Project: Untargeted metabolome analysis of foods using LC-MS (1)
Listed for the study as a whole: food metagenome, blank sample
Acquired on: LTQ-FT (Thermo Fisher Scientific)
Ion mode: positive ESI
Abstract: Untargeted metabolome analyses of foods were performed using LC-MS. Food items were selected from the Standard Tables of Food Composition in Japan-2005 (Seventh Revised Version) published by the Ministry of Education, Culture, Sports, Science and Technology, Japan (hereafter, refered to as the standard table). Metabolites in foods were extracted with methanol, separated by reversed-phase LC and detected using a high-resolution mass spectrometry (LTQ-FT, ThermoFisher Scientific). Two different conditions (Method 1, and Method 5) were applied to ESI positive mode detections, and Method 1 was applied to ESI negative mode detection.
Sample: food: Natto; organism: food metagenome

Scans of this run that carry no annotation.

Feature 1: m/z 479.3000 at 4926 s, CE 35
strong (>30%): 461.2680
medium (5-30%): 264.3293 269.0877 282.1714 337.3964 377.4037 418.3600 433.4124 443.9825 447.3279 454.8551 456.8336
weak (<5%): 313.3815

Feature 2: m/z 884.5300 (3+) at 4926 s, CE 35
strong (>30%): 1937.0266 1955.8983 1969.3801 1995.0037
medium (5-30%): 1885.4410 1901.4354 1905.4899 1910.4750 1941.8734 1944.4724 1950.8578 1958.0702 1960.9167 1968.1971 1972.8129 1978.0272 1987.6487 1993.7581

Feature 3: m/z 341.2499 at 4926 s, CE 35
strong (>30%): 325.2254
medium (5-30%): 307.3133

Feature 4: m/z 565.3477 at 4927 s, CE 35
strong (>30%): 384.1486 385.2150
medium (5-30%): 357.3307 548.0721
weak (<5%): 555.5016

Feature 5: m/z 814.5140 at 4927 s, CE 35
strong (>30%): 681.3134
medium (5-30%): 457.2952 544.9510 575.4677 582.2905 585.4551 640.9026 684.4378 695.1639 747.8939 755.9592 762.5543 768.3154 780.4895 781.5013 795.8197 796.6383 797.4550

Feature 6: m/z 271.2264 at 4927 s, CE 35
strong (>30%): 157.8853 235.2383 253.0457
medium (5-30%): 143.0751 153.0072 170.9182 197.1096 215.1429 224.9954 243.1048
weak (<5%): 114.8593 179.2146 182.9883 192.8837 211.1954 230.1290

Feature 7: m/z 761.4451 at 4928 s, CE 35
strong (>30%): 447.1469 492.5919 502.9475 563.2700 630.7027 648.5010 699.4667 710.4990 712.0899 743.8368
medium (5-30%): 379.8392 473.0665 509.0766 557.4307 590.9753 597.7278 737.9316 744.7722

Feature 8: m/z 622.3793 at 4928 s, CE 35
strong (>30%): 371.3094 389.3278 425.0975
medium (5-30%): 217.0332 232.2021 407.2914 431.2910 433.4351 503.2809 508.9999 538.6638 545.9825 549.2596 573.9718 597.4686 603.9542 604.7750 609.5708

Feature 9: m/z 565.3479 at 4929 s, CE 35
strong (>30%): 384.1743 385.2404
medium (5-30%): 356.0831 357.1461 548.0682 549.2632

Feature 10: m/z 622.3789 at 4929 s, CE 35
strong (>30%): 425.1402
medium (5-30%): 224.9506 265.0812 313.2699 371.4264 407.2607 426.9774 476.3128 507.4435 508.9166 517.7060 533.5397 569.8266 604.2910 605.7537
weak (<5%): 255.2218 420.2634 457.5265

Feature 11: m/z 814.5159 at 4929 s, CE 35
strong (>30%): 681.3333
medium (5-30%): 327.1211 459.1653 481.4841 568.5099 574.7304 577.4527 582.5203 634.3632 661.1413 715.7294 723.5060 732.3340 752.8296 755.6658 792.7237 796.1747 800.5511

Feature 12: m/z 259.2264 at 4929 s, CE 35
strong (>30%): 142.1644 241.2717
medium (5-30%): 120.0255 131.0391 131.9589 156.0986 171.0331 231.1313 242.2419 244.2411

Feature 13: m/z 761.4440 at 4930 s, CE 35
strong (>30%): 559.9313 597.7883 601.6078 606.3997 662.7900 682.3819 721.8807 743.2110 744.5720
medium (5-30%): 417.3731 482.4111 483.3740 526.2947 539.4373 578.6838 602.7921 640.5054 643.7772

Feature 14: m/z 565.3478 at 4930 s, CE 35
strong (>30%): 384.1559 385.2439
medium (5-30%): 183.1263 356.2111 357.1593 547.5070 548.2316

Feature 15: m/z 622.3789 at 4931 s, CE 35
strong (>30%): 425.1681
medium (5-30%): 353.2429 389.3167 407.3123 508.7071 509.6558 583.1501 603.6295 604.3588
weak (<5%): 377.3372 468.1976

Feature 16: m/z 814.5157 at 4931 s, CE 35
strong (>30%): 681.4056
medium (5-30%): 337.3106 371.0121 435.4658 546.6165 566.4923 582.2906 594.4847 621.1234 625.6241 683.5339 738.9876 743.6713 765.0483 770.2779 778.3493
weak (<5%): 796.5148 797.1676

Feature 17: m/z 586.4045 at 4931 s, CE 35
strong (>30%): 245.1701 455.2664 567.6288 568.3449
medium (5-30%): 342.1959 399.1747 412.0683 413.2213 424.2529 454.6637 498.9694 522.6977 532.3925 540.0558 550.6894 569.0195 570.8665 577.6183

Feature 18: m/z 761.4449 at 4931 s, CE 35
strong (>30%): 743.3546
medium (5-30%): 342.2122 353.1624 433.4239 479.3997 500.0388 517.3544 555.5755 565.5173 595.0677 603.5126 643.6692 646.4048 663.5691 697.2345 701.2087 715.3719 744.0723

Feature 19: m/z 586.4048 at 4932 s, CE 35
strong (>30%): 245.1729 342.1701 455.0876 567.7697 568.4194
medium (5-30%): 406.1016 413.4176 419.1091 424.4484 476.4703 480.3391 487.1456 505.7693 519.1036 532.6783 540.2746 550.4688 576.4412

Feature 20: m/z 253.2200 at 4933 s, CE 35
strong (>30%): 235.1628
medium (5-30%): 150.9964 183.0041 193.1055 197.0644 217.0923
weak (<5%): 169.0090 225.2404

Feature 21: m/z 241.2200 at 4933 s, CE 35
strong (>30%): 223.1955
medium (5-30%): 129.1188 171.0243 195.0604 205.1556
weak (<5%): 185.1176 213.2592

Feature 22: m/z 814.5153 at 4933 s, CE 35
strong (>30%): 681.6108 682.4453
medium (5-30%): 401.4031 582.0932 583.1922 684.2693 685.7328 687.4169 702.3495 715.3070 726.9047 757.8526 772.1528 779.5322 784.9832 790.3143 796.6125 797.4290

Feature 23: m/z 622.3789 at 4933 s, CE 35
strong (>30%): 408.4318 425.1431 426.1602 467.3718
medium (5-30%): 234.8892 335.2374 362.3931 372.3320 378.1088 389.4517 390.3525 399.1149 454.3663 508.2672 569.3388 604.3748 605.4980 614.3854

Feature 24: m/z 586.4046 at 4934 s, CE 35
strong (>30%): 245.2047 455.2616 567.7221 568.4370
medium (5-30%): 342.0311 342.7735 355.3071 406.4857 412.3729 413.2813 423.9854 447.0183 469.0761 527.3511 532.5092 549.8695 569.4979 577.7302

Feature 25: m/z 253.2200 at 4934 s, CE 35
strong (>30%): 235.1931
medium (5-30%): 151.0496 183.1719 197.0367 217.2215

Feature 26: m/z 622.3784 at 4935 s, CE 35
strong (>30%): 371.3605 390.4056 425.2101 426.1909 467.4409 605.6050
medium (5-30%): 322.1754 353.4236 372.2780 407.3515 408.2583 453.2299 486.7168 511.5248 566.9808 591.2220 593.4492 604.9413

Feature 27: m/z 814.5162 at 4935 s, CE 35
strong (>30%): 486.2250 583.1240 681.4590 682.4565 697.7056
medium (5-30%): 499.7684 516.3976 749.2460

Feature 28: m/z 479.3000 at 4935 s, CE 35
strong (>30%): 338.3401 461.2495
medium (5-30%): 428.9707
weak (<5%): 246.1237

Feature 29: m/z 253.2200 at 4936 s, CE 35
strong (>30%): 235.2561
medium (5-30%): 182.9833 197.0718 217.0527
weak (<5%): 151.0016 169.0745 193.1884

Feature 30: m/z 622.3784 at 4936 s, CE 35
strong (>30%): 408.2704 425.2047 426.2599 467.3006 605.4312
medium (5-30%): 282.1025 354.2894 371.3409 372.3327 389.1863 390.3751 407.1249 443.3843 509.3558 557.3224 565.0682 577.0723 592.0572

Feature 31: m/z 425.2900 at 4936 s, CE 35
strong (>30%): 371.2840 389.3817 407.3240
medium (5-30%): 197.0275 261.0851 265.2030 279.2134 301.1541 326.3777 331.2000 357.8961 359.3665 368.2110 371.8912 377.3309
weak (<5%): 170.8695 308.1774

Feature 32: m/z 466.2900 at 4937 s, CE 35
strong (>30%): 325.3816 448.3468
medium (5-30%): 405.3915 457.4414

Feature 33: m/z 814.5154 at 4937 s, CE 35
strong (>30%): 682.5142 771.3678 797.5050
medium (5-30%): 381.3073 512.9523 605.3762 681.6477 702.2095 703.5917 727.2194 731.3874 749.9272 753.7711 759.8990 772.7006 779.5575 788.0801 808.2330

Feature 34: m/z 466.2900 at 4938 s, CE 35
strong (>30%): 325.3981 448.3261
medium (5-30%): 186.0948 292.9539
weak (<5%): 168.1462

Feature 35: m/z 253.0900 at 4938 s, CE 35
strong (>30%): 235.1933
medium (5-30%): 150.9436 168.9786 183.1148 193.1219 197.0539 217.1755
weak (<5%): 156.9553

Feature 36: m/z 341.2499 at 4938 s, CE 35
strong (>30%): 325.3291

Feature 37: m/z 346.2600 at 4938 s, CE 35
strong (>30%): 233.0831 251.2450 293.1860 309.0148 328.0108
medium (5-30%): 135.0355 166.0787 185.9611 211.2041 212.8802 215.1660 310.9344 328.8495 338.3360

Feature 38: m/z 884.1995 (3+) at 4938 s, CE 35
strong (>30%): 1892.9569 1912.1334 1961.7838 1987.6565 1994.6581
medium (5-30%): 1808.7800 1858.6732 1881.0740 1899.0896 1923.1854 1929.8044 1936.2291 1941.7045 1945.6293 1947.3030 1958.1456 1972.8829 1977.3553

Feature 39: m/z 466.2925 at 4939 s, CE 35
strong (>30%): 325.3771 448.3019
medium (5-30%): 185.8263 381.4237 405.1281 417.3660
weak (<5%): 243.0123 392.2866

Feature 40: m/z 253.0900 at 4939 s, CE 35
strong (>30%): 235.2576
medium (5-30%): 150.9737 156.9528 182.8839 193.1440 217.1963

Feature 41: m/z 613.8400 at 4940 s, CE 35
strong (>30%): 226.1056 240.9925 252.2747 397.4763 427.0104 443.0798 478.8132 480.0862 496.4350 517.3807 524.0478 547.2150 586.6251 595.3115 604.6260
medium (5-30%): 217.1937 395.2892 611.5716

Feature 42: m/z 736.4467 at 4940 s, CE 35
strong (>30%): 319.7032 343.3776 353.1766 389.3095 424.9689 574.3199 619.2454 659.8079 681.8486 690.5383 713.4464 714.8412 718.1021
medium (5-30%): 221.0493 337.4122 395.2559 606.5184 623.4500

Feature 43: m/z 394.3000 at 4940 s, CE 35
strong (>30%): 376.2450
medium (5-30%): 140.9213 184.0619 199.2013 272.3406 293.0432 294.2173 309.7159 323.9551 328.9047 341.3083 350.7085 359.0501 371.1053 374.4277 377.0647 379.2739 385.2745

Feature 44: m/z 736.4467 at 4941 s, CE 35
strong (>30%): 371.4485 407.1154 425.2988 433.8832 522.1743 568.1100 573.9200 590.9182 601.3394 699.9837 718.4335
medium (5-30%): 478.5252 518.8229 526.4929 593.3882 605.1359 691.5806 719.5676

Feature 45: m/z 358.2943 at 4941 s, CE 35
strong (>30%): 341.3720
medium (5-30%): 265.2942 323.2328
weak (<5%): 313.0989

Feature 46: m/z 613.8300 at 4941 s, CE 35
strong (>30%): 432.3032 595.5026 596.4894
medium (5-30%): 346.8269 421.3843 427.4493 450.7764 468.9648 473.3924 509.4898 577.5682

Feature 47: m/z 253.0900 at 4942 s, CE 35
strong (>30%): 235.1491
medium (5-30%): 151.1279 183.1268 193.2022 197.0828 217.2235
weak (<5%): 157.0025

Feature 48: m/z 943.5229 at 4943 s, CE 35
strong (>30%): 594.2641 602.6517 622.3343 664.1672 665.1642 710.2834 712.7332 734.3887 746.7706 749.3109 830.6520 887.7393 921.1545 924.7039 934.4345 938.0593
medium (5-30%): 657.0048 735.0151

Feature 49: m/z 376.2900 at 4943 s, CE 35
strong (>30%): 327.2244 341.2560 357.9600 358.7599
medium (5-30%): 115.0408 119.1506 181.0615 213.9475 221.2795 259.2240 287.1742 318.1435 319.3893 330.3250 332.6553 359.4330 367.3049
weak (<5%): 308.0861

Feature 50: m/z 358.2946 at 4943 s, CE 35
strong (>30%): 251.3141 340.8521
medium (5-30%): 121.0312 148.1912 160.0818 185.0793 218.9841 220.1168 226.8938 228.1016 247.0537 265.2408 296.1438 310.2718 325.2963 331.1461 339.6601 349.3200

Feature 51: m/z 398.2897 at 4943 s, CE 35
strong (>30%): 380.2952
medium (5-30%): 362.4084

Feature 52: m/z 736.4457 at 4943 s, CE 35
strong (>30%): 371.4454 576.4847 588.6550 619.3278 665.2899 688.3693 694.9501 717.7981
medium (5-30%): 239.2958 361.2170 407.0579 493.4778 534.2006 538.3589 562.2531 573.8619 605.5175 718.4843

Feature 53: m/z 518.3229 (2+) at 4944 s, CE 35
strong (>30%): 500.3812
medium (5-30%): 184.0441
weak (<5%): 458.6188

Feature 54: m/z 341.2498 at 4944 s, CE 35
strong (>30%): 323.3480
medium (5-30%): 247.2054
weak (<5%): 319.1324

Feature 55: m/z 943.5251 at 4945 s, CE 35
strong (>30%): 682.0226 685.5957 728.3986 755.0547 797.4503 888.4560
medium (5-30%): 436.4241 487.8375 561.4257 720.2831 731.5234 748.3140 762.3906 806.0007 819.6989 868.6147

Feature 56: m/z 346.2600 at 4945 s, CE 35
strong (>30%): 215.2272 274.9582 279.3340 293.0120 300.0298 315.1772
medium (5-30%): 183.1245 199.2552 241.2500 311.0562

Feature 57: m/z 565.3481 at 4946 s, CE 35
strong (>30%): 384.2607
medium (5-30%): 356.1442 547.2285
weak (<5%): 383.6550

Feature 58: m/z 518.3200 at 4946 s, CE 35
strong (>30%): 500.3683
medium (5-30%): 184.0781

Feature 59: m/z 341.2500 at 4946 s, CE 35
strong (>30%): 323.2337
medium (5-30%): 305.2707

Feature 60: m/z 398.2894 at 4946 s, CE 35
strong (>30%): 380.4206
medium (5-30%): 362.3655

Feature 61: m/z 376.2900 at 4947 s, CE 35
strong (>30%): 226.2871 341.3334 358.1553 359.1619
medium (5-30%): 148.8468 166.0940 204.9222 244.8900 327.1522 333.4040 335.0170 339.8098 342.3932 353.9000 357.3346 367.4211

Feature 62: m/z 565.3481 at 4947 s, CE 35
strong (>30%): 384.1910
medium (5-30%): 356.3046

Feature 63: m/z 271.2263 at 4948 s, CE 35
strong (>30%): 253.1710
medium (5-30%): 211.1273 217.1321 235.2186
weak (<5%): 158.0757

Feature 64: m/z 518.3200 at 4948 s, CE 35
strong (>30%): 500.3840
medium (5-30%): 184.1016

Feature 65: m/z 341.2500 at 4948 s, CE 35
strong (>30%): 323.2988

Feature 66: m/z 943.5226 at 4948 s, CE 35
strong (>30%): 702.4623 721.2390 755.4774 824.9698 828.3802 856.8720 917.3973 925.7342 926.8687
medium (5-30%): 340.3407 350.0336 473.1483 605.0224 633.8082 683.6423 867.5117 874.1132 915.6368

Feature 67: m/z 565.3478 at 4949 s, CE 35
strong (>30%): 384.1632
medium (5-30%): 356.1288
weak (<5%): 547.3697

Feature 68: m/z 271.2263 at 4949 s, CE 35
strong (>30%): 253.1330
medium (5-30%): 152.9941 157.9159 215.2043 217.2087 225.1657 242.9963
weak (<5%): 197.0675 235.1002

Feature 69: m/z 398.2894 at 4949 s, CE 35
strong (>30%): 380.3232
weak (<5%): 272.2815

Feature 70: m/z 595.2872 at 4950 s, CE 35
strong (>30%): 215.0898 333.3701 368.2292 389.9434 426.4177 471.8059 481.4476 489.3993 533.2529 558.1052 559.1539 577.2134
medium (5-30%): 286.0373 327.1625 430.2475 494.4960 576.2765 582.9324

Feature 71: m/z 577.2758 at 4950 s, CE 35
strong (>30%): 335.3380 558.4138 559.2966
medium (5-30%): 241.2410 243.1642 261.3035 317.3176 326.1917 367.3029 415.2238 447.2835 462.1225 477.4974 496.7101 531.2009 540.4813 541.3989 568.9006

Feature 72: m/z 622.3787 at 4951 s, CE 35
strong (>30%): 425.3021
medium (5-30%): 371.3879 407.4019 586.9911 604.6688
weak (<5%): 359.3705 442.3988

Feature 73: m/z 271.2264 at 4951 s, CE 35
strong (>30%): 253.1105
medium (5-30%): 152.9763 157.8752 215.2455 225.0572 235.1938 243.2616
weak (<5%): 108.9841 211.0612

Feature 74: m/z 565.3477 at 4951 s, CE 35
strong (>30%): 384.2047 385.2066
medium (5-30%): 355.6929 547.4434
weak (<5%): 307.1806
